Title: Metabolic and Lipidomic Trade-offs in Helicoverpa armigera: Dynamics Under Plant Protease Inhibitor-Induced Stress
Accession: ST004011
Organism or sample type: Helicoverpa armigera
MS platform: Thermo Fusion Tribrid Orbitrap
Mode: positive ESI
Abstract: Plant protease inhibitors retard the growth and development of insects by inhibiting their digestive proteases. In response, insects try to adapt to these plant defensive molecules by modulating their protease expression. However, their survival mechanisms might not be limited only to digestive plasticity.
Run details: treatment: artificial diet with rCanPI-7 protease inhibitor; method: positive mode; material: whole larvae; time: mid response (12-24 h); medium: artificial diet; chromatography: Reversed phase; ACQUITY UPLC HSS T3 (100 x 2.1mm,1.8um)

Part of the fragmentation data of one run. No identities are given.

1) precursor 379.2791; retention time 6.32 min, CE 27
75.062: 0.091
79.046: 0.099
84.886: 0.093
89.059: 0.136
120.159: 0.112
133.085: 0.124
379.279: 1.000

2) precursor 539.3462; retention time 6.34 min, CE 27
104.106: 0.009
184.072: 0.013
409.283: 0.016
465.271: 0.006
479.339: 0.009
521.335: 0.018
539.345: 1.000

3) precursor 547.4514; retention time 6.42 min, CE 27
79.081: 0.548
81.069: 0.998
95.085: 1.000
109.100: 0.476
114.148: 0.479
121.100: 0.523
124.120: 0.504
135.116: 0.500
140.921: 0.452
147.116: 0.662
149.131: 0.478
238.836: 0.448
366.826: 0.530
403.273: 0.487

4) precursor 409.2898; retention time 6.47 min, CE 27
81.018: 0.102
84.080: 0.273
90.976: 0.018
94.026: 0.047
100.075: 0.042
150.088: 0.025
156.137: 0.019
164.104: 0.020
165.107: 0.019
178.119: 0.031
221.174: 0.022
243.209: 0.018
250.176: 0.064
251.179: 0.098
308.329: 0.030
349.355: 0.415
378.370: 0.022
409.289: 1.000

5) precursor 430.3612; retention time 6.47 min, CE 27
90.976: 0.542
109.067: 0.070
120.080: 0.785
158.963: 0.876
166.085: 1.000
175.092: 0.054
217.122: 0.053
226.950: 0.436
294.877: 0.057
316.351: 0.051
322.316: 0.117
339.343: 0.384
370.329: 0.498

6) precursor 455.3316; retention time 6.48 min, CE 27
85.028: 0.010
89.059: 0.015
90.976: 0.011
93.069: 0.014
95.049: 0.016
121.100: 0.010
133.085: 0.015
135.116: 0.012
149.131: 0.008
161.131: 0.010
163.146: 0.011
177.163: 0.009
260.032: 0.009
328.832: 0.011
340.147: 0.010
393.167: 0.010
406.148: 0.009
455.331: 1.000

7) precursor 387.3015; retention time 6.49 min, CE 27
75.888: 0.084
82.035: 0.083
90.014: 0.093
92.862: 0.088
102.036: 0.123
131.063: 0.134
149.073: 0.866
232.792: 0.094
239.236: 0.238
268.261: 0.198
310.272: 1.000
316.128: 0.096
331.129: 0.136
340.695: 0.088
387.302: 0.115

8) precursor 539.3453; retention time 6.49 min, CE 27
184.071: 0.006
409.283: 0.015
521.335: 0.019
539.345: 1.000

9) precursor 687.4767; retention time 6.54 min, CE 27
113.051: 0.036
147.075: 0.033
168.991: 0.031
270.835: 0.033
279.120: 0.059
288.921: 0.032
319.223: 0.034
335.216: 0.094
349.195: 0.044
364.165: 0.035
391.243: 0.056
406.189: 0.037
445.185: 0.033
571.113: 0.033
687.476: 1.000

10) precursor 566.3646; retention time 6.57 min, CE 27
158.963: 0.007
226.950: 0.025
436.302: 0.015
548.354: 0.018
566.364: 1.000

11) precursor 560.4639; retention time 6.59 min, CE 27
90.976: 0.185
95.085: 0.177
116.010: 0.113
134.089: 0.139
212.075: 0.126
220.934: 0.379
251.802: 0.114
288.920: 1.000
289.294: 0.123
317.299: 0.126
407.760: 0.130
435.428: 0.122
466.715: 0.112

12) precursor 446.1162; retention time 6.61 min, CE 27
91.057: 0.357
92.056: 0.058
133.085: 0.070
148.826: 0.074
148.836: 0.059
148.847: 0.075
148.857: 0.048
149.044: 0.229
150.043: 0.070
167.054: 0.223
168.054: 0.044
226.041: 0.046
325.986: 0.077
341.016: 0.066
342.016: 0.144
343.995: 0.078
359.026: 0.397
360.026: 1.000

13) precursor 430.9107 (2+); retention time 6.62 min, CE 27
88.339: 0.014
90.976: 0.354
97.101: 0.016
120.080: 0.060
151.436: 0.014
158.963: 0.746
166.085: 0.081
173.500: 0.103
226.950: 1.000
241.990: 0.015
245.811: 0.013
261.885: 0.014
339.343: 0.050
370.326: 0.020
474.172: 0.016
541.499: 0.017
832.327: 0.016

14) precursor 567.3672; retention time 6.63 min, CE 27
90.976: 0.023
132.856: 0.006
136.882: 0.006
151.023: 0.006
158.963: 0.043
226.950: 0.108
303.062: 0.007
370.297: 0.007
408.071: 0.006
437.296: 0.008
549.352: 0.014
567.363: 1.000

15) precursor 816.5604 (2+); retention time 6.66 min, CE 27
86.096: 0.014
173.499: 0.040
184.072: 1.000
185.075: 0.061
186.076: 0.028
780.553: 0.010
798.555: 0.036
816.566: 0.120

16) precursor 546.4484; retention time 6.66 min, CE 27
76.978: 0.314
95.085: 0.340
133.100: 0.521
149.073: 0.378
216.921: 1.000
226.950: 0.543
332.342: 0.340
336.289: 0.362
337.290: 0.998
416.317: 0.426
528.370: 0.349

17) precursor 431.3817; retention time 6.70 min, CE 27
90.976: 0.644
158.963: 1.000
163.878: 0.041
192.850: 0.040
200.152: 0.042
226.193: 0.036
226.950: 0.466
293.240: 0.038
406.282: 0.042
406.454: 0.048

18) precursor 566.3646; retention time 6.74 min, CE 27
158.963: 0.008
226.950: 0.047
436.302: 0.010
548.355: 0.024
566.364: 1.000

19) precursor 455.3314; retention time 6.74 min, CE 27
455.256: 0.007
455.331: 1.000
455.391: 0.005
455.406: 0.007

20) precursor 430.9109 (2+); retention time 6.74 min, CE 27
90.976: 0.365
109.809: 0.021
120.080: 0.037
120.222: 0.020
156.716: 0.017
158.963: 0.777
166.085: 0.051
173.500: 0.077
177.147: 0.019
226.950: 1.000
339.342: 0.065
428.577: 0.021
506.851: 0.027
639.779: 0.021

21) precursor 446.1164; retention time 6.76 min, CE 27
89.059: 0.047
91.057: 0.312
92.060: 0.041
148.833: 0.059
148.844: 0.103
148.865: 0.035
149.044: 0.197
167.054: 0.230
168.054: 0.069
223.062: 0.047
225.041: 0.068
226.041: 0.062
325.985: 0.097
341.016: 0.038
342.016: 0.203
343.995: 0.076
359.026: 0.335
360.026: 1.000

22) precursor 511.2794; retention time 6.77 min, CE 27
87.043: 0.014
89.059: 0.061
102.067: 0.018
124.080: 0.011
133.085: 0.053
142.938: 1.000
177.111: 0.013

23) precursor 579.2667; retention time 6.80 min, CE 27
78.021: 0.012
99.939: 0.012
142.913: 0.011
142.938: 0.191
154.954: 0.011
164.919: 1.000
184.072: 0.072
300.946: 0.013
459.322: 0.015
487.760: 0.012
511.282: 0.023
519.339: 0.015

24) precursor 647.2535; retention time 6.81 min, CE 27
95.115: 0.028
142.937: 0.201
164.919: 1.000
184.072: 0.121
195.006: 0.029
232.906: 0.567
237.109: 0.029
242.162: 0.031
242.902: 0.028
310.693: 0.035
335.217: 0.035
377.279: 0.138
437.300: 0.329
459.321: 0.145
514.189: 0.029
519.342: 0.040
631.113: 0.030

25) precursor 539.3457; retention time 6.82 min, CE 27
86.644: 0.020
173.499: 0.096
240.555: 0.021
392.625: 0.024
539.345: 1.000

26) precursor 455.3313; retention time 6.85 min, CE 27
455.256: 0.007
455.271: 0.005
455.331: 1.000
455.391: 0.005
455.406: 0.007

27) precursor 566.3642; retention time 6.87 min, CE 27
81.103: 0.008
156.888: 0.007
158.962: 0.025
226.950: 0.101
258.101: 0.009
311.173: 0.008
343.938: 0.008
378.199: 0.008
405.832: 0.008
405.916: 0.009
436.302: 0.010
548.353: 0.013
555.473: 0.007
566.364: 1.000

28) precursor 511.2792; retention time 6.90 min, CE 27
89.059: 0.044
133.085: 0.038
142.938: 1.000
177.111: 0.010

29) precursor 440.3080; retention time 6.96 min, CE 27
90.976: 0.013
123.116: 0.010
133.914: 0.009
193.867: 0.009
297.294: 0.009
340.318: 0.019
405.336: 0.011
405.709: 0.012
432.817: 0.010
438.255: 0.010
440.308: 1.000

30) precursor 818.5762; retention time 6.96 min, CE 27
86.096: 0.038
104.106: 0.011
124.999: 0.024
184.072: 1.000
185.076: 0.184
186.076: 0.068
635.460: 0.133
750.507: 0.014
818.578: 0.032

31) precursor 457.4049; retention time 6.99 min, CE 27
85.028: 0.283
86.031: 0.050
88.075: 0.031
102.091: 0.025
227.199: 0.119
228.203: 0.121
228.231: 1.000
229.234: 0.970
246.241: 0.048
247.245: 0.039
255.230: 0.713
256.233: 0.925
256.260: 0.123
257.265: 0.176
398.332: 0.057
401.221: 0.087
457.406: 0.546

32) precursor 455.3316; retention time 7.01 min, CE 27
455.256: 0.006
455.271: 0.005
455.331: 1.000
455.406: 0.008

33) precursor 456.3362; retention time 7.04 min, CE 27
85.028: 0.135
88.075: 0.018
102.091: 0.018
202.215: 0.010
227.199: 0.101
228.231: 1.000
246.241: 0.038
255.230: 0.822
256.262: 0.125
397.328: 0.027
456.337: 0.151

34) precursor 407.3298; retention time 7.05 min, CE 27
81.069: 0.041
95.085: 0.062
107.085: 0.041
109.100: 0.059
123.116: 0.055
133.100: 0.035
135.116: 0.039
149.131: 0.042
161.131: 0.039
175.147: 0.045
189.162: 0.039
229.193: 0.034
283.240: 0.030
339.152: 0.052
360.321: 0.049
361.299: 0.033
361.325: 1.000
407.330: 0.481

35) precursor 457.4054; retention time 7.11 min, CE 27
85.028: 0.206
86.031: 0.031
200.200: 0.040
201.203: 0.035
227.199: 0.081
228.203: 0.075
228.231: 1.000
229.234: 0.969
246.241: 0.045
247.244: 0.034
255.230: 0.721
256.233: 0.922
256.262: 0.081
257.265: 0.123
284.265: 0.042
398.331: 0.042
401.221: 0.166
457.406: 0.385

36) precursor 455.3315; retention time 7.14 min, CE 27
173.498: 0.011
455.331: 1.000

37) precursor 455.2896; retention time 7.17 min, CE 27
173.497: 1.000

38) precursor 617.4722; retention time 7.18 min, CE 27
77.091: 0.009
79.065: 0.011
108.860: 0.008
140.157: 0.008
148.835: 0.014
148.847: 0.019
148.857: 0.015
148.868: 0.008
195.097: 0.010
319.221: 0.040
321.238: 0.020
337.232: 0.045
455.704: 0.010
515.745: 0.009
549.314: 0.064
573.763: 0.009
599.459: 0.058
617.471: 1.000

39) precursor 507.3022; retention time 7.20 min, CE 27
81.069: 0.030
83.010: 0.032
87.117: 0.012
90.976: 0.017
95.085: 0.017
107.085: 0.015
112.873: 0.010
121.100: 0.013
137.131: 0.011
147.116: 0.014
379.294: 1.000
407.792: 0.014
439.315: 0.967

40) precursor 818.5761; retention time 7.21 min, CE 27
86.096: 0.089
124.999: 0.016
146.981: 0.050
184.072: 1.000
185.076: 0.212
186.076: 0.066
595.468: 0.013
635.460: 0.696
635.523: 0.010
759.380: 0.013
759.453: 0.121
818.580: 0.019

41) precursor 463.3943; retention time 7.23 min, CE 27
91.057: 0.128
99.048: 0.014
149.044: 0.112
150.043: 0.026
167.054: 0.100
168.054: 0.034
223.062: 0.017
225.041: 0.036
226.041: 0.025
325.985: 0.028
341.015: 0.057
342.016: 0.172
343.995: 0.031
359.026: 0.332
360.026: 1.000
361.023: 0.051
430.087: 0.196
446.116: 0.016

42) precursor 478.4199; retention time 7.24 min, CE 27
200.199: 0.876
228.231: 0.069
337.272: 0.037
405.764: 0.010
478.420: 1.000

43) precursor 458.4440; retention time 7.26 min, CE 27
88.075: 0.007
102.091: 0.007
200.200: 0.187
201.203: 0.210
202.206: 0.078
218.210: 0.006
219.213: 0.010
228.231: 0.009
229.234: 0.017
230.237: 0.009
256.234: 0.010
257.236: 0.009
283.261: 0.060
284.264: 0.181
285.267: 0.176
402.224: 0.006
458.444: 1.000

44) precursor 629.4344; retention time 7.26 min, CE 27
89.059: 0.076
133.085: 0.085
175.108: 0.064
191.103: 0.058
195.098: 0.096
219.134: 0.090
221.114: 0.141
247.129: 1.000
261.144: 0.044
263.123: 0.414
277.214: 0.093
295.225: 0.075
317.206: 0.179
318.215: 0.053
333.201: 0.075
335.217: 0.170
461.321: 0.104
629.432: 0.455

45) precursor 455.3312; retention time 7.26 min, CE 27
141.995: 0.006
191.858: 0.005
237.187: 0.006
405.693: 0.005
405.829: 0.009
405.864: 0.005
408.308: 0.007
455.331: 1.000

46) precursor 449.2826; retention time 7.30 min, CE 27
90.976: 0.390
137.017: 0.012
329.240: 0.040
381.295: 1.000
403.276: 0.015

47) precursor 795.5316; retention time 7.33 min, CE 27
86.096: 0.039
124.999: 0.015
184.072: 1.000
185.076: 0.133
408.089: 0.012
408.117: 0.012
613.557: 0.010
795.532: 0.032

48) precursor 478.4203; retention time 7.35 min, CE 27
200.199: 0.895
228.231: 0.063
337.271: 0.035
478.420: 1.000

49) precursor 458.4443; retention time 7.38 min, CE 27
85.028: 0.011
88.075: 0.006
102.091: 0.008
200.199: 0.179
201.203: 0.221
202.206: 0.094
219.214: 0.011
228.231: 0.011
229.234: 0.015
230.237: 0.008
256.233: 0.012
257.237: 0.015
283.261: 0.057
284.264: 0.177
285.267: 0.172
409.330: 0.005
440.314: 0.005
458.444: 1.000

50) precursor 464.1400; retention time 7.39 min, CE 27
75.043: 0.018
91.057: 0.127
149.044: 0.100
151.040: 0.017
167.054: 0.104
168.054: 0.020
169.051: 0.036
225.041: 0.029
227.038: 0.033
326.981: 0.031
341.015: 0.034
342.015: 0.040
343.012: 0.173
344.993: 0.022
359.025: 0.195
360.026: 0.181
361.023: 1.000
431.083: 0.211

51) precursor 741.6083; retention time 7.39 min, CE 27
89.059: 0.049
127.044: 0.058
145.949: 0.053
156.071: 0.048
164.919: 0.105
208.931: 0.050
208.942: 0.052
232.906: 0.113
309.280: 0.055
381.295: 0.633
382.298: 1.000
383.301: 0.668
440.338: 0.094

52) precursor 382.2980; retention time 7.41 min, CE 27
97.101: 0.024
116.070: 0.070
123.115: 0.028
152.891: 0.021
154.104: 0.021
166.215: 0.024
197.884: 0.026
360.180: 0.022
382.298: 1.000

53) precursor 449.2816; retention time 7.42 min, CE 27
90.976: 0.417
137.017: 0.016
329.240: 0.031
381.295: 1.000
403.276: 0.011

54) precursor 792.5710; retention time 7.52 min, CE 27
86.096: 0.028
184.072: 1.000
185.076: 0.038
609.449: 0.014
792.568: 0.027

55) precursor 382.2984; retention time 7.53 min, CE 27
84.072: 0.040
110.900: 0.042
116.070: 0.116
192.165: 0.048
194.792: 0.045
196.936: 0.044
218.248: 0.040
358.677: 0.039
382.298: 1.000

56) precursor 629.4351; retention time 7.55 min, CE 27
89.059: 0.234
133.085: 0.356
175.108: 0.114
177.111: 0.108
195.097: 0.093
221.114: 0.175
247.129: 1.000
263.123: 0.570
275.196: 0.098
277.214: 0.097
288.920: 0.194
317.207: 0.238
333.201: 0.128
335.217: 0.161
355.067: 0.206
356.068: 0.282
416.255: 0.093
629.434: 0.819

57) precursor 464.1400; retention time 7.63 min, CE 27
91.057: 0.141
149.044: 0.107
151.040: 0.037
167.054: 0.094
169.051: 0.039
223.062: 0.020
225.041: 0.036
227.038: 0.022
326.981: 0.030
341.015: 0.024
342.015: 0.037
343.013: 0.180
344.991: 0.027
359.002: 0.019
359.026: 0.208
360.026: 0.180
361.023: 1.000
431.084: 0.201

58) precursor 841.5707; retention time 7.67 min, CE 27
86.096: 0.050
87.043: 0.029
106.093: 0.024
106.938: 0.027
131.021: 0.027
148.831: 0.035
148.841: 0.053
148.852: 0.039
148.863: 0.050
148.871: 0.024
184.072: 0.046
389.174: 0.029
637.439: 0.038
657.501: 0.107
658.505: 1.000
782.498: 0.137
841.567: 0.055

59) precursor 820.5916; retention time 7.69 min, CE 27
82.071: 0.017
86.096: 0.067
124.999: 0.022
133.085: 0.020
152.937: 0.020
184.072: 1.000
185.076: 0.238
186.076: 0.114
409.107: 0.021
553.721: 0.019
637.475: 0.154
645.251: 0.018
650.605: 0.019
742.351: 0.021
761.465: 0.025
820.592: 0.040

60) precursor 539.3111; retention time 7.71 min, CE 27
142.938: 1.000
173.497: 0.011

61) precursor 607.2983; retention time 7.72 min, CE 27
142.938: 0.141
164.919: 1.000
539.310: 0.016

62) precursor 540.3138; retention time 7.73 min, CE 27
89.059: 0.068
133.085: 0.091
142.938: 1.000
143.937: 0.027
160.948: 0.018
177.111: 0.020
327.199: 0.044
340.318: 0.047

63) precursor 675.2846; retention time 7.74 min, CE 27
79.012: 0.010
89.997: 0.011
91.999: 0.011
142.938: 0.194
164.919: 1.000
189.202: 0.012
224.207: 0.011
232.906: 0.711
261.145: 0.038
295.150: 0.016
307.081: 0.012
536.168: 0.010
539.310: 0.021
551.304: 0.057

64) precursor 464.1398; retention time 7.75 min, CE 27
91.057: 0.116
93.053: 0.015
149.044: 0.085
151.040: 0.029
167.054: 0.085
169.051: 0.038
223.062: 0.017
225.041: 0.026
227.038: 0.026
326.982: 0.028
341.016: 0.023
342.016: 0.036
343.013: 0.170
344.992: 0.022
359.026: 0.190
360.026: 0.173
361.023: 1.000
431.084: 0.171

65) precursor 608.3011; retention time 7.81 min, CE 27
81.069: 0.030
93.069: 0.023
95.085: 0.055
99.080: 0.022
121.100: 0.021
142.938: 0.129
149.131: 0.028
151.111: 0.029
161.131: 0.034
164.919: 1.000
179.142: 0.022
189.111: 0.030
195.137: 0.033
275.199: 0.056
277.214: 0.084
279.230: 0.088
293.210: 0.024
309.277: 0.024

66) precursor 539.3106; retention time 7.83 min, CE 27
142.938: 1.000

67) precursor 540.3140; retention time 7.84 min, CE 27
89.059: 0.074
123.116: 0.012
133.085: 0.127
142.938: 1.000
143.937: 0.023
177.111: 0.030
283.261: 0.011
327.198: 0.048
340.318: 0.099
479.285: 0.037

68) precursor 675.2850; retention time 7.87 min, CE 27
141.978: 0.013
142.938: 0.228
156.966: 0.013
164.919: 1.000
184.072: 0.016
195.958: 0.013
232.906: 0.742
261.145: 0.016
295.148: 0.018
381.456: 0.014
397.380: 0.014
410.505: 0.013
539.308: 0.015
551.304: 0.035

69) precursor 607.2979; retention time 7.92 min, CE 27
142.938: 0.151
164.919: 1.000
539.312: 0.019

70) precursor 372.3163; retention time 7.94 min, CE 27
78.942: 0.042
83.049: 0.063
95.085: 0.040
101.059: 0.478
102.062: 0.101
109.100: 0.046
111.043: 0.942
112.047: 0.256
116.070: 0.055
119.883: 0.038
122.001: 0.038
129.054: 1.000
130.057: 0.413
147.064: 0.528
148.067: 0.180
203.975: 0.039
212.860: 0.044
353.686: 0.037

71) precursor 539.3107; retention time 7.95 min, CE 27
142.938: 1.000
173.501: 0.020

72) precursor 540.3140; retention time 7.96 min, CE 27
89.059: 0.104
123.116: 0.016
133.085: 0.118
142.938: 1.000
143.937: 0.021
177.111: 0.039
239.146: 0.014
241.142: 0.019
283.174: 0.013
295.768: 0.010
327.199: 0.077
339.287: 0.018
340.318: 0.076
405.701: 0.010
405.882: 0.011
479.284: 0.026

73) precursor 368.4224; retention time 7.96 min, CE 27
173.498: 0.025
368.422: 1.000

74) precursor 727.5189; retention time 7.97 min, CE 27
95.886: 0.016
115.032: 0.013
117.149: 0.014
164.919: 0.019
284.878: 0.018
341.285: 0.017
407.340: 0.017
429.270: 0.036
436.447: 0.015
445.260: 0.015
447.280: 0.065
521.253: 0.015
580.466: 0.024
596.971: 0.014
697.027: 0.017
709.506: 0.074
710.494: 0.036
727.518: 1.000
